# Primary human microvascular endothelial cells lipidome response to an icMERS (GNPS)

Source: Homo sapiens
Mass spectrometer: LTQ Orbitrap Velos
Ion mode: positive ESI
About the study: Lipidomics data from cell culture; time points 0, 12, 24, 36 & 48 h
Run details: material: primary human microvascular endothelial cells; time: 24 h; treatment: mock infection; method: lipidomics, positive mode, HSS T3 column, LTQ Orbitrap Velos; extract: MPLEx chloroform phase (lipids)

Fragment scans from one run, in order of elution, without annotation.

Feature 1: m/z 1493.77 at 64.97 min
773.7111 ... 44, 820.6783 ... 41, 843.6161 ... 100, 889.4628 ... 40, 1040.8905 ... 51, 1276.3107 ... 64, 1353.0427 ... 76, 1404.1617 ... 35, 1445.4812 ... 40, 1475.8551 ... 94

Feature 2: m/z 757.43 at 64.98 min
342.0242 ... 9, 361.3733 ... 13, 380.4156 ... 55, 381.4243 ... 86, 382.4690 ... 15, 616.6973 ... 9, 697.7426 ... 14, 738.8660 ... 28, 739.8907 ... 100, 740.5290 ... 44

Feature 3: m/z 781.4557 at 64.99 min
389.4108 ... 4, 390.3422 ... 7, 392.3380 ... 13, 393.3261 ... 7, 420.4252 ... 4, 639.6932 ... 50, 640.7056 ... 100, 724.6414 ... 3, 762.7420 ... 7, 763.8272 ... 15

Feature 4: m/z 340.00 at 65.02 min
104.0161 ... 2, 121.0190 ... 1, 124.0221 ... 1, 130.9912 ... 14, 196.9829 ... 5, 216.9891 ... 1, 218.9846 ... 2, 263.0109 ... 1, 276.0422 ... 22, 340.0042 ... 100

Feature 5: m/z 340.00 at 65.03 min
104.0626 ... 10, 124.1404 ... 3, 131.0450 ... 5, 197.0568 ... 3, 219.0231 ... 15, 224.2401 ... 3, 247.2537 ... 3, 263.0270 ... 22, 276.0257 ... 100, 321.2658 ... 3

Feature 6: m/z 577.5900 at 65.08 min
95.0851 ... 58, 97.1008 ... 55, 109.1009 ... 100, 111.1164 ... 53, 123.1166 ... 92, 137.1322 ... 47, 149.1322 ... 63, 151.1477 ... 48, 265.2523 ... 41, 559.5826 ... 44

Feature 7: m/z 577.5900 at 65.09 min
137.1326 ... 4, 191.2133 ... 4, 310.3776 ... 5, 519.6956 ... 5, 520.8791 ... 4, 521.6622 ... 6, 541.6277 ... 21, 558.6829 ... 14, 559.6584 ... 100, 560.7025 ... 4

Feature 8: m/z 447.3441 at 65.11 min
85.0994 ... 28, 99.0700 ... 22, 141.0916 ... 85, 149.0054 ... 7, 167.1308 ... 1, 287.1873 ... 1, 289.0726 ... 100, 307.1758 ... 37

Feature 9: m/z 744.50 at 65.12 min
184.0526 ... 11, 516.7396 ... 2, 603.6115 ... 100, 684.7929 ... 5, 685.7650 ... 3, 686.8629 ... 4, 708.7933 ... 3, 725.8765 ... 10, 726.7853 ... 50, 727.8334 ... 5

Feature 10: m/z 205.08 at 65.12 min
115.9322 ... 78, 115.9389 ... 69, 135.0792 ... 100, 135.1178 ... 81, 135.1274 ... 66

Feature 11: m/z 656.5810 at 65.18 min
262.2824 ... 8, 264.2886 ... 3, 411.3933 ... 15, 439.4104 ... 100, 440.1096 ... 2, 467.4268 ... 16, 626.6558 ... 3, 638.6479 ... 22

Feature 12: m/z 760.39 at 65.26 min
184.0695 ... 100, 281.0439 ... 4, 392.2914 ... 6, 431.1149 ... 3, 503.2742 ... 3, 505.1442 ... 6, 619.5732 ... 6, 699.7519 ... 3, 741.7791 ... 12, 742.7442 ... 8

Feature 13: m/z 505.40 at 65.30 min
123.0692 ... 11, 151.1985 ... 15, 193.2005 ... 12, 351.3844 ... 9, 379.4549 ... 8, 421.5162 ... 7, 449.4990 ... 13, 469.5378 ... 9, 487.5293 ... 100, 488.4657 ... 8

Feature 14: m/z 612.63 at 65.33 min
95.0851 ... 2, 97.0644 ... 5, 97.1007 ... 3, 109.1008 ... 4, 111.1165 ... 3, 115.0751 ... 20, 123.1166 ... 3, 262.2525 ... 100, 264.2681 ... 6, 368.3878 ... 2

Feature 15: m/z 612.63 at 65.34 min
262.2890 ... 100, 264.2914 ... 5, 356.2596 ... 3, 357.1288 ... 6, 368.4448 ... 7, 547.6453 ... 3, 577.7953 ... 3, 593.6838 ... 3, 594.6657 ... 11, 595.5573 ... 5

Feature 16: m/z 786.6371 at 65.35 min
95.0852 ... 4, 184.0732 ... 48, 257.2474 ... 5, 294.3152 ... 5, 313.2734 ... 100, 376.3933 ... 7, 392.2921 ... 11, 395.3514 ... 65, 423.3828 ... 12, 474.3701 ... 19

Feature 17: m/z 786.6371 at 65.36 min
184.1062 ... 3, 313.3082 ... 11, 364.3101 ... 7, 392.3463 ... 52, 395.4018 ... 17, 423.4343 ... 3, 474.4297 ... 100, 475.2182 ... 3, 645.6426 ... 5, 768.7639 ... 20

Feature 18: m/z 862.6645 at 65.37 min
91.0537 ... 4, 93.0695 ... 5, 95.0851 ... 6, 119.0853 ... 4, 121.1009 ... 6, 135.1166 ... 4, 184.0730 ... 5, 376.3931 ... 14, 389.3045 ... 100, 474.3698 ... 23

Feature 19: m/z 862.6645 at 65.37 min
389.2980 ... 22, 472.3828 ... 3, 474.3542 ... 100, 475.0706 ... 2, 500.3914 ... 1, 721.6610 ... 4, 844.6736 ... 13

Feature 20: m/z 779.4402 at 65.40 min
340.0347 ... 17, 371.0911 ... 13, 372.1068 ... 6, 405.4834 ... 13, 594.2691 ... 6, 608.2849 ... 6, 654.7490 ... 6, 744.7219 ... 9, 760.9730 ... 10, 762.4334 ... 100

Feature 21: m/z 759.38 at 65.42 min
184.1234 ... 42, 281.1695 ... 18, 364.3381 ... 16, 392.2881 ... 19, 503.1298 ... 15, 504.1332 ... 27, 605.5609 ... 28, 699.8018 ... 15, 740.8107 ... 56, 741.7806 ... 100

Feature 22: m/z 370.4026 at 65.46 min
216.2507 ... 100, 283.3120 ... 3, 300.3445 ... 3, 314.3469 ... 18

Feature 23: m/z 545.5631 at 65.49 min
123.1275 ... 5, 149.1282 ... 7, 167.2193 ... 18, 177.1588 ... 5, 191.1716 ... 16, 233.2111 ... 6, 487.4826 ... 9, 527.5663 ... 100, 528.5912 ... 11, 545.5643 ... 51

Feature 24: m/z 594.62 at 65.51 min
239.2855 ... 4, 267.2748 ... 9, 295.3490 ... 11, 310.3598 ... 9, 312.3777 ... 9, 323.4022 ... 5, 340.4092 ... 6, 559.6291 ... 8, 576.7001 ... 100, 577.6586 ... 32

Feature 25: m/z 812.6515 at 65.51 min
95.0852 ... 12, 97.1008 ... 8, 109.1010 ... 9, 135.1168 ... 8, 184.0733 ... 100, 339.2889 ... 75, 340.2924 ... 12, 376.3935 ... 21, 423.3827 ... 9, 474.3702 ... 13

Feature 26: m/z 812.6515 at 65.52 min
339.2985 ... 13, 390.2977 ... 10, 392.2879 ... 5, 418.3277 ... 7, 423.3868 ... 4, 446.3354 ... 7, 474.3665 ... 100, 500.4024 ... 5, 671.6399 ... 10, 794.7028 ... 16

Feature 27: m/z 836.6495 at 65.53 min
95.0849 ... 7, 121.1008 ... 8, 135.1165 ... 6, 184.0730 ... 100, 271.2411 ... 7, 363.2887 ... 44, 376.3931 ... 10, 389.3043 ... 40, 448.3538 ... 8, 474.3696 ... 17

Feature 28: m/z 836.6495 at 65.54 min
184.0780 ... 3, 363.2773 ... 13, 389.3231 ... 12, 420.3602 ... 3, 446.3814 ... 5, 448.3721 ... 41, 474.4033 ... 100, 651.6030 ... 11, 695.7336 ... 8, 818.7292 ... 23

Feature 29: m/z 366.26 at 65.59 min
240.0917 ... 35, 281.3480 ... 20, 293.3059 ... 20, 296.3362 ... 33, 310.3409 ... 29, 321.1442 ... 23, 322.3281 ... 32, 339.2290 ... 25, 348.3766 ... 100, 349.3354 ... 69

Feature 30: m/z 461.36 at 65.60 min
85.0995 ... 42, 99.0939 ... 40, 149.0833 ... 12, 155.0787 ... 53, 289.0507 ... 100, 303.1632 ... 78, 307.1613 ... 41, 321.2109 ... 33, 405.4279 ... 7, 443.3948 ... 33

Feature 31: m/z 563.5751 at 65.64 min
167.1885 ... 5, 177.1601 ... 6, 191.2036 ... 5, 505.6006 ... 39, 513.5865 ... 18, 527.5764 ... 26, 531.6348 ... 15, 544.7233 ... 13, 545.6541 ... 100, 546.6411 ... 8

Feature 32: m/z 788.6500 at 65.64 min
97.1008 ... 5, 184.0731 ... 100, 313.2734 ... 12, 314.2767 ... 16, 315.2795 ... 7, 395.3515 ... 7, 396.3549 ... 14, 397.3580 ... 11, 647.6325 ... 25, 648.6368 ... 10

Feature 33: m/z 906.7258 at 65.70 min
184.0213 ... 100, 592.5643 ... 13, 615.5016 ... 5, 723.6959 ... 6, 765.8649 ... 10, 847.6942 ... 6, 871.8731 ... 17, 887.9492 ... 6, 888.9364 ... 12, 889.9061 ... 5

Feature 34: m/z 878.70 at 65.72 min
184.0593 ... 100, 592.6377 ... 5, 737.7598 ... 44, 817.8796 ... 8, 818.8658 ... 10, 819.8378 ... 7, 843.9129 ... 3, 860.0958 ... 4, 860.9309 ... 11, 861.8641 ... 4

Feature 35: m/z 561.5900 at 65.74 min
123.1188 ... 6, 151.1522 ... 6, 393.4682 ... 5, 477.4920 ... 5, 503.5795 ... 7, 519.6558 ... 7, 525.5660 ... 8, 542.6481 ... 6, 543.5988 ... 100, 544.6301 ... 7

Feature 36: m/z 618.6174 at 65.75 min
250.3072 ... 13, 252.2838 ... 2, 264.2721 ... 65, 264.9256 ... 3, 282.2924 ... 6, 354.3594 ... 5, 588.6594 ... 17, 599.9514 ... 11, 600.6680 ... 100, 601.4161 ... 3

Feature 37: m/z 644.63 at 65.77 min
250.2084 ... 3, 262.2443 ... 3, 264.2589 ... 42, 278.2796 ... 10, 282.2734 ... 4, 380.3780 ... 2, 586.6224 ... 2, 614.7160 ... 14, 626.6257 ... 100, 627.4644 ... 5

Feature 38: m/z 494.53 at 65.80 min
300.2979 ... 17, 356.3790 ... 17, 370.3895 ... 38, 439.1821 ... 100, 449.2824 ... 13, 458.5224 ... 12, 476.4606 ... 73, 477.5387 ... 21

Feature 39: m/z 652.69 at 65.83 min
324.3621 ... 3, 340.3568 ... 2, 342.3364 ... 1, 343.3396 ... 1, 352.3932 ... 3, 368.3882 ... 3, 399.4018 ... 1, 616.6761 ... 1, 634.6875 ... 7, 652.6934 ... 100

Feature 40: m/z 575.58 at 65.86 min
237.2312 ... 8, 265.2702 ... 11, 309.2673 ... 8, 365.3441 ... 9, 393.4011 ... 8, 517.5890 ... 9, 539.5977 ... 12, 556.7929 ... 9, 557.6207 ... 100, 558.6055 ... 9

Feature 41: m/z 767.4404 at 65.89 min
339.9461 ... 19, 365.3758 ... 8, 375.3455 ... 37, 393.3489 ... 100, 626.5502 ... 6, 669.5077 ... 4, 711.5875 ... 19, 748.8458 ... 11, 749.8134 ... 33, 750.4744 ... 22

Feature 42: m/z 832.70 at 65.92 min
184.0605 ... 100, 185.0505 ... 21, 186.0126 ... 7, 281.0140 ... 7, 355.0688 ... 31, 429.0397 ... 3, 503.0853 ... 6, 577.0204 ... 3, 691.8240 ... 3, 815.1135 ... 5

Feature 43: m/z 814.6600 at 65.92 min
97.1007 ... 6, 111.1164 ... 4, 184.0730 ... 100, 185.0765 ... 8, 339.2885 ... 11, 340.2918 ... 14, 341.2950 ... 7, 422.3698 ... 3, 629.5486 ... 5, 673.6475 ... 41

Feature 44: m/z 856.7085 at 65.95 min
184.0302 ... 100, 185.0432 ... 2, 592.4989 ... 2, 671.6652 ... 1, 673.6610 ... 1, 715.6878 ... 19, 796.7755 ... 2, 797.7727 ... 2, 837.9870 ... 3, 838.8302 ... 5

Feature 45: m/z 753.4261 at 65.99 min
340.0175 ... 57, 364.4086 ... 4, 378.8864 ... 10, 392.3762 ... 7, 393.4172 ... 6, 696.7310 ... 14, 697.7045 ... 24, 734.1434 ... 5, 735.0108 ... 12, 736.2733 ... 100

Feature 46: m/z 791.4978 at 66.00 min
321.9943 ... 21, 323.0255 ... 6, 417.4023 ... 22, 418.4392 ... 45, 435.3954 ... 46, 436.4127 ... 100, 607.6198 ... 27, 651.5835 ... 9, 774.2037 ... 12, 775.3358 ... 28

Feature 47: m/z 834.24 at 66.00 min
149.0445 ... 25, 184.0730 ... 100, 185.0765 ... 32, 186.0773 ... 18, 221.0839 ... 44, 281.0504 ... 34, 299.0613 ... 24, 355.0694 ... 86, 356.0700 ... 44, 357.0668 ... 61

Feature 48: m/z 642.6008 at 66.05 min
341.3284 ... 100, 371.3707 ... 11, 427.4260 ... 11, 428.4853 ... 14, 511.6628 ... 34, 579.6225 ... 26, 586.6027 ... 21, 607.5912 ... 81, 624.7029 ... 47, 625.6291 ... 31

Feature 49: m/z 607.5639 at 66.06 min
137.1226 ... 11, 151.1127 ... 7, 165.2126 ... 5, 249.2511 ... 22, 267.2474 ... 100, 323.3582 ... 6, 325.3136 ... 6, 551.2489 ... 16, 588.6609 ... 9, 589.6219 ... 15

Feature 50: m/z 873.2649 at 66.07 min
184.0282 ... 100, 599.4936 ... 20, 687.7054 ... 98, 688.6675 ... 29, 812.9354 ... 17, 813.8062 ... 24, 814.8749 ... 13, 817.7889 ... 11, 854.9325 ... 71, 855.9028 ... 38

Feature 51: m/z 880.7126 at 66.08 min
184.0440 ... 100, 511.6112 ... 14, 592.6601 ... 4, 597.5525 ... 4, 697.7716 ... 3, 739.7809 ... 61, 820.7877 ... 7, 821.8408 ... 6, 862.0487 ... 4, 862.9908 ... 8

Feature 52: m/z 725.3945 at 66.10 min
333.3828 ... 30, 339.9912 ... 28, 351.4057 ... 100, 364.3649 ... 18, 365.3301 ... 13, 668.6719 ... 17, 669.7103 ... 64, 706.9843 ... 26, 707.7652 ... 68, 708.4803 ... 60

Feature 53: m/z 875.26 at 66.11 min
184.1285 ... 48, 601.6632 ... 72, 689.7697 ... 71, 690.6925 ... 100, 815.9712 ... 55, 830.7449 ... 17, 838.8802 ... 25, 839.9622 ... 19, 857.0007 ... 79, 857.9854 ... 96

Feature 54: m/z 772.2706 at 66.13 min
147.0655 ... 13, 149.0446 ... 46, 207.0321 ... 16, 221.0841 ... 100, 225.0427 ... 58, 239.0946 ... 34, 281.0506 ... 39, 295.1026 ... 26, 299.0613 ... 26, 355.0695 ... 11

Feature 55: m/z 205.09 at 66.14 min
163.9692 ... 89, 183.8434 ... 56, 205.0862 ... 100

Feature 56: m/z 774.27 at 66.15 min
149.0447 ... 53, 184.0731 ... 41, 221.0841 ... 100, 222.0845 ... 26, 223.0807 ... 25, 225.0427 ... 58, 239.0947 ... 33, 281.0508 ... 33, 295.1024 ... 20, 299.0615 ... 25

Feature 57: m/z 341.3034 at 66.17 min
81.1129 ... 25, 95.1076 ... 38, 97.1247 ... 37, 109.1150 ... 27, 123.1458 ... 29, 137.1217 ... 19, 165.1713 ... 7, 179.2167 ... 6, 267.2599 ... 56, 285.3107 ... 100

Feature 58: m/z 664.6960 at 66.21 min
309.2780 ... 60, 337.3095 ... 35, 440.2055 ... 10, 495.2651 ... 26, 496.2682 ... 69, 551.3278 ... 12, 552.3307 ... 56, 608.3938 ... 23, 646.6411 ... 13, 664.6932 ... 100

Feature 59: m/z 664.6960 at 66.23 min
309.2915 ... 11, 337.2836 ... 7, 551.3977 ... 3, 552.3733 ... 12, 607.4086 ... 12, 608.4131 ... 100, 609.3511 ... 1, 629.5712 ... 4, 646.7272 ... 34, 647.6744 ... 10

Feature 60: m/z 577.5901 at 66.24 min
517.4922 ... 3, 519.5521 ... 13, 521.5322 ... 4, 527.5665 ... 5, 535.5372 ... 6, 541.5560 ... 14, 545.5895 ... 7, 558.6354 ... 10, 559.6170 ... 100, 560.5865 ... 8
